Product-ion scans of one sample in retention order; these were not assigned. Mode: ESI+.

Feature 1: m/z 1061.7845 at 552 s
strong (>30%): 105.000 313.180 345.211 531.405 537.395 553.390
medium (5-30%): 111.117 273.188 533.406 543.374

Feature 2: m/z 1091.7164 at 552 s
strong (>30%): 577.333 578.335 579.331
medium (5-30%): 168.937 240.959 409.146 410.152 411.141 412.142 580.337

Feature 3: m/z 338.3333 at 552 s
strong (>30%): 97.103 144.966 144.990 148.972 152.936 178.940 182.921 195.146 198.945 318.305

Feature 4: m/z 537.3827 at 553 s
strong (>30%): 369.205 370.214
medium (5-30%): 105.070 148.957 201.181 385.170 396.182 462.999 532.684 535.817

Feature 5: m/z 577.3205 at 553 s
strong (>30%): 134.907 168.935 222.952 240.960 242.958 410.150 411.155 491.313 577.328
medium (5-30%): 181.950

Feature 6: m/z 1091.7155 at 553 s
strong (>30%): 409.148 577.335 578.337 579.334
medium (5-30%): 240.959 242.955 410.157 411.143 537.401 580.333

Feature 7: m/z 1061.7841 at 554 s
strong (>30%): 105.000 291.195 313.183 531.399 537.391 553.390
medium (5-30%): 115.021 345.207 538.387 545.880

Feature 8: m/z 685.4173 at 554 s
strong (>30%): 147.071 155.067 313.178 332.109 335.101 352.893 371.191 414.166 537.391 539.387

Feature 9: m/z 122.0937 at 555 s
strong (>30%): 54.385 106.064 107.075

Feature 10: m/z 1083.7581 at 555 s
strong (>30%): 313.177 537.390 538.395 539.401 553.381
medium (5-30%): 181.191 218.991 314.175 507.400 554.386

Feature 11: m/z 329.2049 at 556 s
strong (>30%): 116.929 144.937 146.938 162.936 164.930 180.948 182.944 194.930 216.980 232.987

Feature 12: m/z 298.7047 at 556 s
strong (>30%): 126.951 128.983 162.919 182.997 198.978 201.002 216.981 234.995 253.003 261.177

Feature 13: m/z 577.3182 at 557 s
strong (>30%): 240.956
medium (5-30%): 170.937 214.922 235.002 386.183 405.162 409.157 464.803 496.328 497.743

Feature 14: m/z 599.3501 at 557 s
strong (>30%): 144.966 162.976 198.971 216.986 234.997 243.160 385.171 386.171 403.182
medium (5-30%): 271.144

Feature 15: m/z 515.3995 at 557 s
strong (>30%): 102.095 115.019 133.039 143.015 145.008 311.299
medium (5-30%): 89.006 232.932 378.818 412.014

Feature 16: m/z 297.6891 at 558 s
strong (>30%): 110.972 126.953 140.916 144.959 146.998 158.926 162.972 182.988 216.983 219.008

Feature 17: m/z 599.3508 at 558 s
strong (>30%): 216.983 234.994 403.183
medium (5-30%): 110.976 144.962 162.979 198.937 198.980 385.168 416.310

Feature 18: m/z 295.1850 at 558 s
strong (>30%): 126.952 140.916 144.963 156.887 158.926 178.131 214.917 216.983 233.117 251.214

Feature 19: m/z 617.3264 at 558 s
strong (>30%): 110.978 214.918 234.994 240.957 577.334
medium (5-30%): 232.940 263.051 385.182 409.149 491.232

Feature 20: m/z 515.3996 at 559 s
strong (>30%): 102.918 115.020 133.993 143.015 144.019 144.959 171.124 214.917 236.920 333.801

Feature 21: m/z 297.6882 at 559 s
strong (>30%): 140.916 144.962 158.928 170.924 184.888 216.983 219.014 234.997
medium (5-30%): 162.972 198.973

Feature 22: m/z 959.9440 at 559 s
strong (>30%): 170.924 203.026 229.982 232.928 329.903 408.868 470.178 605.829 699.708 902.582

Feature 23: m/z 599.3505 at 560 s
strong (>30%): 216.983 234.993 253.007 385.171 386.174 403.184
medium (5-30%): 144.958 198.974 214.915 243.158

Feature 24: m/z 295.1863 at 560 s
strong (>30%): 121.090 126.947 128.898 140.919 144.958 158.929 164.904 176.943 216.983 232.930

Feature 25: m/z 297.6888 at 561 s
strong (>30%): 65.075 110.978 144.960 158.925 187.929 214.920 228.909 232.932
medium (5-30%): 148.885 225.149

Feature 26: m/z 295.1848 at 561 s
strong (>30%): 158.925 232.934
medium (5-30%): 62.977 140.918 144.988 151.095 170.927 195.775 214.917 224.906

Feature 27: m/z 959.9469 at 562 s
strong (>30%): 214.914 403.181 545.744 604.655 675.700 715.981 766.301 777.161
medium (5-30%): 222.944 616.354

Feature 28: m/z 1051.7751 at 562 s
strong (>30%): 537.392 538.399
medium (5-30%): 116.937 354.825 539.401 990.725
weak (<5%): 140.919 476.818 484.805 540.393

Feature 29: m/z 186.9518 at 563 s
strong (>30%): 100.931 105.943 112.991 114.959 116.970 118.938 126.964 128.047 128.965 144.978

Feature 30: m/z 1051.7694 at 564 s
strong (>30%): 537.392 538.393
medium (5-30%): 129.057 186.923 220.936 231.906 511.145 539.397 540.417 836.444

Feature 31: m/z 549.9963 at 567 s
strong (>30%): 115.959 295.170 305.827 406.790 417.859 452.840 473.464 486.116 498.761 501.480

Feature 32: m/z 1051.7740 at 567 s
strong (>30%): 500.193 517.582 537.305 537.392 538.325 538.394 541.401 922.025 1002.349
medium (5-30%): 221.043

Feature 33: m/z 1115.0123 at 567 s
strong (>30%): 194.036 196.033
medium (5-30%): 81.016 128.122 197.045 206.023 826.166 856.334 872.521 920.406

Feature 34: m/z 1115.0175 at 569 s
strong (>30%): 194.035
medium (5-30%): 51.953 132.984 148.981 152.997 176.023 195.035 195.986 196.030 743.693

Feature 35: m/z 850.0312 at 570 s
strong (>30%): 158.962 217.089 519.894 537.407 649.714 658.279 679.170 708.401 808.026 808.989

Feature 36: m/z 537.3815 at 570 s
strong (>30%): 49.969 123.116 251.840 288.303 301.793 346.372 357.774 425.285 447.225 507.489

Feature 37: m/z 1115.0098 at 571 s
strong (>30%): 194.033 196.033
medium (5-30%): 148.991 176.023 193.896 197.111 199.100 204.036 753.162 1029.654

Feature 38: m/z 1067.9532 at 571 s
strong (>30%): 146.972 164.981 174.981 176.980 554.385 719.666 722.884 827.151 893.570 1011.899

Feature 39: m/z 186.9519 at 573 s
strong (>30%): 48.947 97.971 100.931 118.945 141.963 149.054 154.068
medium (5-30%): 98.961 143.907 174.987

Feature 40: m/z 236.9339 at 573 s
strong (>30%): 104.959 107.042 153.981 167.919 168.920 170.919 178.908 183.915 192.130 203.094

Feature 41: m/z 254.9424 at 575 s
strong (>30%): 96.942 96.999 132.906 140.003 165.906 167.916 183.911 186.936 195.914 208.939

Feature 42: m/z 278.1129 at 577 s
strong (>30%): 95.083 144.988 165.903 167.914 183.910 185.927 188.112 201.923 208.939 234.951

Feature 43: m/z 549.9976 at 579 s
strong (>30%): 115.958 133.968 247.935 259.076 314.305 328.895 347.362 424.472 484.979 504.180

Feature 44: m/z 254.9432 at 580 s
strong (>30%): 165.901 181.920 183.911 189.923 196.918 198.126 199.929 216.937 239.074 252.952

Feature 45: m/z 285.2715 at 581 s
strong (>30%): 133.979 166.925 183.929 191.887 196.890 198.247 226.911 240.900 245.896 250.902

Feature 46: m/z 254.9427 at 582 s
strong (>30%): 56.941 60.947 140.982 165.908 168.922 173.982 183.914 185.932 193.910 202.918

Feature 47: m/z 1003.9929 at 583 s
strong (>30%): 200.822 226.965 355.289 943.976
medium (5-30%): 622.799 647.680 674.701 703.198 796.550 836.024

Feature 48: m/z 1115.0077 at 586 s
strong (>30%): 194.033 196.032
medium (5-30%): 192.906 193.124 195.035 197.031 740.971 827.134 891.020 922.068

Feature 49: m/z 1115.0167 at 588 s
strong (>30%): 194.035 196.033
medium (5-30%): 99.930 172.173 175.037 177.083 195.099 197.035 198.110 278.121

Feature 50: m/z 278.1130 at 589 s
strong (>30%): 121.027 149.024 165.897 167.916 182.151 214.928 231.094 237.115 254.891 257.832

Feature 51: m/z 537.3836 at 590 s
strong (>30%): 95.011 189.120 310.874 326.687 369.203 385.823 421.815 463.337 481.872 495.853

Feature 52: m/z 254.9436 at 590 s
strong (>30%): 128.959 139.989 165.900 166.925 167.916 171.914 176.892 185.920 189.962 194.918

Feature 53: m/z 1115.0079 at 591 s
strong (>30%): 190.030 194.032 195.101 196.032 197.007 631.292 759.150 810.667 968.529 1079.981

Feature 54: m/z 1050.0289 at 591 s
strong (>30%): 114.102 124.991 129.052 132.113 441.176 610.758 728.718 731.724 773.270 918.577

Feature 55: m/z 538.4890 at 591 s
strong (>30%): 95.007 222.884 237.072 238.964 303.808 313.209 319.844 392.281 410.899 442.372

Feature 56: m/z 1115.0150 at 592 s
strong (>30%): 194.034 196.034
medium (5-30%): 107.966 135.002 167.818 176.025 193.082 641.379 741.220 864.578

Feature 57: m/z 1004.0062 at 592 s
strong (>30%): 156.063 235.130 630.987 647.214 809.138 810.645 821.276 943.986 944.959 984.901

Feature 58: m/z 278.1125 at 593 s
strong (>30%): 113.073 149.021 149.909 150.917 152.949 183.914 195.918 196.843 198.934 235.176

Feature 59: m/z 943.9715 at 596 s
strong (>30%): 74.920 447.196 504.816 658.305 749.911 753.726 821.540 831.135 886.220 943.981

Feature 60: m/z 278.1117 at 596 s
strong (>30%): 116.935 136.906 165.898 167.918 168.912 183.912 185.926 191.912 194.907 195.908

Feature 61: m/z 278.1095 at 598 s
strong (>30%): 100.989 150.030 168.926 180.921 180.993 183.913 184.858 198.928 208.924 216.945

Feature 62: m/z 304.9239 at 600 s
strong (>30%): 117.074 144.868 205.940 222.881 227.884 237.881 247.893 263.908 279.899 293.234

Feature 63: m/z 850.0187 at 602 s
strong (>30%): 149.944 408.907 427.935 432.911 675.964 687.631 693.154 693.762 706.649 807.996

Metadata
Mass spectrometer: maXis
Sample: run type: standard; dose: 10 µM; extract: methanol
Study: NIH Pharmacologically Active Library
